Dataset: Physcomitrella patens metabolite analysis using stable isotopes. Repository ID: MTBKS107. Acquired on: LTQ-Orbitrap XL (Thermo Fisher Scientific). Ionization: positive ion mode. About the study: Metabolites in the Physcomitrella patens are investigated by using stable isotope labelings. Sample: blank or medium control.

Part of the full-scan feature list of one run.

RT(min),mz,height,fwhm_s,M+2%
53.81,506.260,7.6e3,140,-
53.81,610.504,7.0e3,34,-
53.81,546.436,6.8e3,16,-
53.86,491.305,5.7e3,24,-
53.90,686.557,1.2e4,222,-
53.90,733.242,1.1e4,26,-
53.90,770.614,9.9e3,108,-
53.90,616.406,8.4e3,32,-
53.90,664.390,6.5e3,24,-
53.94,381.336,1.3e4,26,-
53.94,412.379,1.2e4,40,-
53.94,468.405,9.4e3,42,-
53.94,482.421,8.9e3,56,-
53.94,398.363,8.6e3,21,-
53.94,626.463,7.1e3,21,-
53.94,700.500,6.9e3,16,-
53.94,544.312,6.8e3,21,-
53.99,702.515,8.6e3,130,-
53.99,692.421,5.9e3,24,-
54.03,598.504,1.3e4,352,-
54.03,756.562,9.1e3,77,-
54.03,760.557,8.8e3,101,-
54.03,668.618,7.4e3,26,-
54.03,560.416,7.2e3,19,-
54.03,710.556,6.8e3,32,-
54.03,710.630,6.4e3,40,-
54.03,784.594,5.9e3,16,-
54.08,442.265,7.6e3,128,-
54.08,414.249,5.4e3,24,-
54.12,444.369,6.0e3,16,-
54.16,654.603,9.3e3,151,-
54.16,441.210,7.2e3,80,-
54.21,542.478,1.3e4,290,-
54.21,698.456,9.1e3,21,-
54.21,640.478,7.3e3,35,-
54.21,654.576,7.2e3,29,-
54.21,514.374,6.1e3,16,-
54.25,568.530,1.3e4,109,-
54.25,554.514,1.2e4,146,-
54.25,570.509,1.2e4,315,-
54.25,726.486,1.2e4,19,-
54.25,598.541,1.1e4,170,-
54.25,604.333,1.0e4,81,-
54.25,610.344,9.5e3,61,-
54.25,710.593,8.9e3,66,-
54.25,830.599,8.5e3,116,-
54.25,694.634,8.5e3,51,-
54.25,656.474,7.9e3,24,-
54.25,696.541,7.8e3,42,-
54.25,516.281,7.6e3,43,-
54.25,682.525,7.6e3,43,-
54.25,465.289,7.5e3,29,-
54.25,334.186,7.2e3,32,-
54.25,732.526,6.6e3,32,-
54.25,188.631,6.5e3,11,-
54.30,808.652,1.0e4,72,-
54.30,618.348,7.6e3,95,-
54.30,355.322,7.3e3,29,-
54.30,596.561,6.8e3,21,-
54.30,1160.342,5.5e3,21,-
54.34,472.436,7.8e3,54,-
54.34,702.551,7.5e3,51,-
54.34,616.515,6.3e3,19,-
54.39,582.546,9.6e3,43,-
54.39,460.327,9.6e3,174,-
54.39,638.375,8.3e3,59,-
54.39,680.619,8.2e3,21,-
54.39,464.322,8.0e3,87,-
54.39,502.374,8.0e3,127,-
54.39,716.567,7.9e3,164,-
54.39,652.390,7.8e3,40,-
54.39,660.505,7.4e3,48,-
54.39,740.567,7.4e3,45,-
54.39,772.557,7.2e3,48,-
54.39,772.594,7.2e3,37,-
54.39,674.484,7.0e3,24,-
54.39,632.365,7.0e3,34,-
54.39,604.442,6.7e3,37,-
54.39,497.236,6.6e3,21,-
54.39,500.307,6.3e3,21,-
54.39,508.348,6.3e3,56,-
54.39,432.223,6.2e3,21,-
54.43,532.385,1.1e4,130,-
54.43,636.359,1.1e4,100,-
54.43,540.301,1.0e4,43,-
54.43,600.520,8.6e3,66,-
54.43,364.197,8.5e3,85,-
54.43,674.520,7.8e3,27,-
54.43,662.375,6.8e3,27,-
54.43,585.492,6.1e3,13,-
54.47,426.233,6.6e3,19,-
54.52,812.625,7.2e3,21,-
54.52,598.431,6.6e3,37,-
54.61,528.302,8.9e3,24,-
54.61,352.197,6.7e3,19,-
54.61,560.416,6.5e3,40,-
54.61,756.635,6.3e3,30,-
54.61,546.291,6.1e3,19,-
54.65,568.548,1.1e4,16,-
54.65,726.588,1.0e4,249,-
54.65,1002.285,9.0e3,169,-
54.65,396.223,8.0e3,32,-
54.70,672.541,1.3e4,290,-
54.70,620.364,1.3e4,283,-
54.70,698.593,1.2e4,288,-
54.70,682.562,1.1e4,164,-
54.70,624.520,1.1e4,111,-
54.70,1146.327,1.1e4,298,-
54.70,632.437,1.0e4,46,-
54.70,726.624,1.0e4,217,-
54.70,582.473,9.7e3,217,-
54.70,588.483,9.6e3,164,-
54.70,712.536,9.1e3,118,-
54.70,461.360,9.1e3,27,-
54.70,530.296,9.0e3,116,-
54.70,630.531,8.8e3,40,-
54.70,502.410,8.7e3,69,-
54.70,728.604,8.4e3,132,-
54.70,552.302,8.4e3,122,-
54.70,425.215,8.3e3,53,-
54.70,654.494,8.2e3,100,-
54.70,344.207,8.0e3,92,-
54.70,955.298,7.9e3,71,-
54.70,688.500,7.8e3,22,-
54.70,666.370,7.3e3,27,-
54.70,556.333,7.3e3,16,-
54.70,695.499,7.0e3,29,-
54.70,815.214,6.9e3,66,-
54.70,1089.323,6.7e3,38,-
54.70,546.400,6.6e3,63,-
54.70,521.315,6.5e3,19,-
54.70,784.667,6.3e3,19,-
54.70,630.421,6.3e3,21,-
54.70,382.244,5.8e3,16,-
54.74,696.614,1.3e4,27,-
54.74,420.223,1.3e4,108,-
54.74,1028.319,1.3e4,61,-
54.74,640.515,1.3e4,275,-
54.74,554.478,1.3e4,30,-
54.74,670.562,1.3e4,108,-
54.74,568.494,1.2e4,245,-
54.74,612.556,1.2e4,196,-
54.74,684.541,1.2e4,320,-
54.74,412.254,1.1e4,244,-
54.74,668.583,1.1e4,224,-
54.74,486.306,1.0e4,342,-
54.74,740.640,1.0e4,195,-
54.74,742.583,1.0e4,116,-
54.74,1101.340,9.9e3,172,-
54.74,618.421,9.8e3,56,-
54.74,396.259,9.8e3,178,-
54.74,474.343,9.8e3,130,-
54.74,614.535,9.1e3,178,-
54.74,638.536,9.0e3,68,-
54.74,770.578,9.0e3,75,-
54.74,871.181,9.0e3,85,-
54.74,881.280,8.8e3,51,-
54.74,740.604,8.8e3,140,-
54.74,798.646,8.4e3,27,-
54.74,574.395,8.3e3,73,-
54.74,756.599,8.2e3,114,-
54.74,229.141,8.2e3,30,-
54.74,602.354,8.2e3,29,-
54.74,564.302,8.1e3,108,-
54.74,742.195,8.1e3,19,-
54.74,416.228,7.9e3,111,-
54.74,626.571,7.7e3,30,-
54.74,638.572,7.5e3,117,-
54.74,730.583,7.4e3,97,-
54.74,188.626,7.1e3,64,-
54.74,632.401,7.0e3,74,-
54.74,223.988,7.0e3,138,-
54.74,494.260,6.8e3,27,-
54.74,188.616,6.4e3,40,-
54.74,652.551,5.7e3,27,-
54.79,584.525,1.2e4,159,-
54.79,844.615,1.0e4,79,-
54.79,510.327,8.9e3,132,-
54.79,376.197,8.2e3,114,-
54.79,560.307,7.7e3,74,-
54.79,648.395,7.6e3,68,-
54.79,714.515,7.5e3,32,-
54.79,470.384,7.3e3,56,-
54.79,538.286,7.3e3,48,-
54.79,334.186,7.2e3,87,-
54.92,171.149,7.5e3,63,-
54.92,710.593,7.0e3,49,-
54.92,710.630,6.6e3,21,-
54.92,528.390,6.6e3,26,-
54.92,780.226,5.7e3,27,-
54.97,1148.326,1.2e4,172,-
54.97,712.572,1.2e4,259,-
54.97,616.442,7.9e3,39,-
54.97,786.573,7.4e3,13,-
54.97,432.223,7.3e3,47,-
55.01,714.588,9.6e3,164,-
55.01,664.390,9.1e3,52,-
55.01,822.542,8.6e3,40,-
55.01,397.183,7.5e3,69,-
55.01,304.175,6.1e3,27,-
55.01,682.634,5.8e3,34,-
55.01,476.358,5.2e3,28,-
55.01,732.526,5.1e3,21,-
55.06,316.212,8.2e3,16,-
55.06,482.421,7.4e3,49,-
55.06,598.344,7.3e3,26,-
55.06,616.515,6.9e3,24,-
55.06,644.546,5.7e3,29,-
55.06,692.422,5.0e3,13,-
55.10,500.358,5.9e3,26,-
55.15,544.389,1.4e4,55,-
55.15,628.515,1.3e4,346,-
55.15,267.268,1.2e4,29,-
55.15,576.418,1.1e4,21,-
55.15,402.285,8.0e3,111,-
55.15,486.343,7.9e3,18,-
55.15,184.986,7.6e3,57,-
55.15,376.269,7.4e3,19,-
55.15,330.228,7.3e3,28,-
55.15,540.302,6.6e3,42,-
55.15,724.645,6.5e3,36,-
55.15,440.249,6.3e3,47,-
55.15,754.584,5.5e3,21,-
55.19,297.082,8.9e3,10,-
55.19,742.620,6.1e3,44,-
55.19,320.207,6.0e3,10,-
55.19,402.212,4.9e3,23,-
55.23,578.389,7.8e3,41,-
55.27,624.359,7.6e3,57,-
55.27,516.281,6.6e3,68,-
55.27,784.594,6.5e3,12,-
55.27,188.646,5.4e3,12,-
55.31,265.253,1.4e4,15,-
55.31,1147.328,1.4e4,169,-
55.31,620.401,1.0e4,90,-
55.31,496.436,9.1e3,42,-
55.31,458.311,8.8e3,135,-
55.31,188.634,8.4e3,68,-
55.31,510.452,8.3e3,74,-
55.31,188.623,7.7e3,71,-
55.31,188.643,7.3e3,23,-
55.31,188.612,7.2e3,15,-
55.31,426.233,7.2e3,42,-
55.31,188.615,6.8e3,49,-
55.31,768.635,6.7e3,20,-
55.31,482.260,6.2e3,25,-
55.31,684.504,6.0e3,34,-
55.31,188.650,5.8e3,12,-
55.31,698.520,5.7e3,39,-
55.31,792.442,5.7e3,18,-
55.31,616.370,5.3e3,15,-
55.36,658.562,6.5e3,25,-
55.44,501.219,1.1e4,37,-
55.44,472.436,5.8e3,13,-
55.48,754.656,7.5e3,16,-
55.48,740.567,7.1e3,55,-
55.48,674.520,6.5e3,29,-
55.48,668.510,6.0e3,36,-
55.48,438.234,4.9e3,34,-
55.48,670.598,4.8e3,18,-
55.52,774.573,6.4e3,23,-
55.52,881.281,6.2e3,20,-
55.52,449.294,5.5e3,36,-
55.52,481.241,5.5e3,23,-
55.52,472.363,5.2e3,16,-
55.52,660.505,4.9e3,13,-
55.57,544.348,8.0e3,51,-
55.57,595.585,7.9e3,52,-
55.57,574.432,6.6e3,16,-
55.57,450.234,6.4e3,31,-
55.57,320.207,5.7e3,67,-
55.57,696.541,5.2e3,10,-
55.57,372.329,5.2e3,24,-
55.61,338.217,6.8e3,28,-
55.61,571.506,6.4e3,37,-
55.61,428.264,6.0e3,49,-
55.61,723.142,5.9e3,21,-
55.61,610.577,5.9e3,32,-
55.61,798.646,5.6e3,16,-
55.61,390.285,5.0e3,21,-
55.61,814.641,5.0e3,21,-
55.66,469.314,6.2e3,27,-
55.66,699.596,5.9e3,19,-
55.70,406.207,5.4e3,19,-
55.70,588.338,5.3e3,16,-
55.74,610.541,1.0e4,238,-
55.74,758.578,6.9e3,76,-
55.74,772.594,6.7e3,87,-
55.74,770.578,6.3e3,31,-
55.74,421.262,5.4e3,19,-
55.79,122.096,9.3e3,56,-
55.79,334.222,8.4e3,127,-
55.79,1101.340,7.8e3,32,-
55.79,500.322,6.8e3,87,-
55.79,648.396,5.9e3,11,-
55.79,666.567,5.8e3,29,-
55.79,540.426,5.3e3,21,-
55.88,630.458,6.7e3,49,-
55.88,539.283,6.0e3,24,-
55.88,413.178,5.3e3,19,-
55.92,624.556,7.9e3,122,-
55.92,472.436,7.5e3,46,-
55.92,770.651,7.3e3,35,-
55.92,572.379,6.8e3,29,-
55.92,610.504,6.0e3,16,-
55.97,198.359,1.4e4,30,-
55.97,668.546,9.1e3,74,-
55.97,145.986,8.7e3,52,-
55.97,535.331,7.5e3,24,-
55.97,768.671,6.0e3,24,-
56.01,544.391,1.3e4,19,-
56.01,726.486,1.2e4,43,-
56.01,740.502,1.1e4,29,-
56.01,386.254,9.5e3,191,-
56.01,626.572,9.2e3,80,-
56.01,505.387,8.3e3,67,-
56.01,372.238,8.3e3,116,-
56.01,590.390,8.3e3,35,-
56.01,554.317,8.2e3,40,-
56.01,702.551,7.8e3,35,-
56.01,130.159,7.6e3,51,-
56.01,687.415,7.0e3,19,-
56.01,494.333,7.0e3,30,-
56.01,482.260,6.9e3,24,-
56.01,600.447,6.8e3,30,-
56.01,670.598,6.6e3,29,-
56.01,482.420,6.5e3,24,-
56.01,459.266,6.4e3,11,-
56.01,742.547,6.0e3,16,-
56.01,724.645,5.9e3,21,-
56.01,599.508,5.7e3,21,-
56.01,558.327,5.5e3,24,-
56.06,494.260,7.6e3,24,-
56.06,656.582,6.8e3,42,-
56.06,616.515,6.6e3,42,-
56.06,632.401,5.9e3,27,-
56.10,512.468,1.3e4,72,-
56.10,724.507,1.1e4,32,-
56.10,700.572,1.1e4,206,-
56.10,498.452,1.0e4,70,-
56.10,1100.340,9.4e3,40,-
56.10,712.471,9.1e3,27,-
56.10,366.212,9.0e3,241,-
56.10,458.348,7.9e3,68,-
56.10,444.405,7.9e3,100,-
56.10,724.609,7.5e3,24,-
56.10,568.457,7.4e3,24,-
56.10,742.620,7.3e3,24,-
56.10,718.225,7.2e3,46,-
56.10,542.317,7.1e3,40,-
56.10,610.380,6.4e3,21,-
56.10,450.234,6.2e3,13,-
56.10,710.629,6.1e3,61,-
56.10,640.588,6.1e3,16,-
56.10,414.249,6.0e3,24,-
56.10,752.676,5.9e3,21,-
56.10,624.520,5.7e3,30,-
56.10,188.617,5.4e3,43,-
56.15,352.233,1.1e4,256,-
56.15,458.420,1.0e4,75,-
56.15,712.609,1.0e4,173,-
56.15,793.245,9.6e3,83,-
56.15,770.614,9.4e3,35,-
56.15,376.269,9.2e3,24,-
56.15,526.322,8.8e3,106,-
56.15,188.621,7.7e3,38,-
56.15,358.259,7.6e3,30,-
56.15,316.212,7.6e3,48,-
56.15,712.536,7.3e3,24,-
56.15,754.656,7.0e3,24,-
56.15,376.197,7.0e3,54,-
56.15,596.364,6.8e3,40,-
56.15,348.238,6.5e3,16,-
56.15,854.246,6.5e3,54,-
56.15,502.410,6.3e3,19,-
56.15,710.593,6.0e3,16,-
56.15,705.210,5.8e3,46,-
56.19,302.196,8.4e3,77,-
56.19,451.269,6.5e3,43,-
56.19,330.227,6.3e3,62,-
56.19,518.371,5.9e3,13,-
56.24,698.520,6.2e3,22,-
56.28,510.488,1.1e4,43,-
56.28,482.457,8.3e3,22,-
56.28,503.407,6.2e3,30,-
56.28,460.327,5.9e3,22,-
56.33,372.329,5.8e3,14,-
56.37,942.282,7.0e3,40,-
56.42,701.431,5.7e3,19,-
56.42,367.209,5.2e3,22,-
56.46,383.204,9.3e3,40,-
56.46,515.283,6.2e3,38,-
56.46,740.640,5.7e3,22,-
56.46,487.215,5.0e3,24,-
56.51,487.412,1.1e4,38,-
56.51,533.381,7.0e3,38,-
56.51,351.178,6.8e3,43,-
56.51,1003.245,6.7e3,32,-
56.55,555.278,1.2e4,73,-
56.55,539.283,1.1e4,43,-
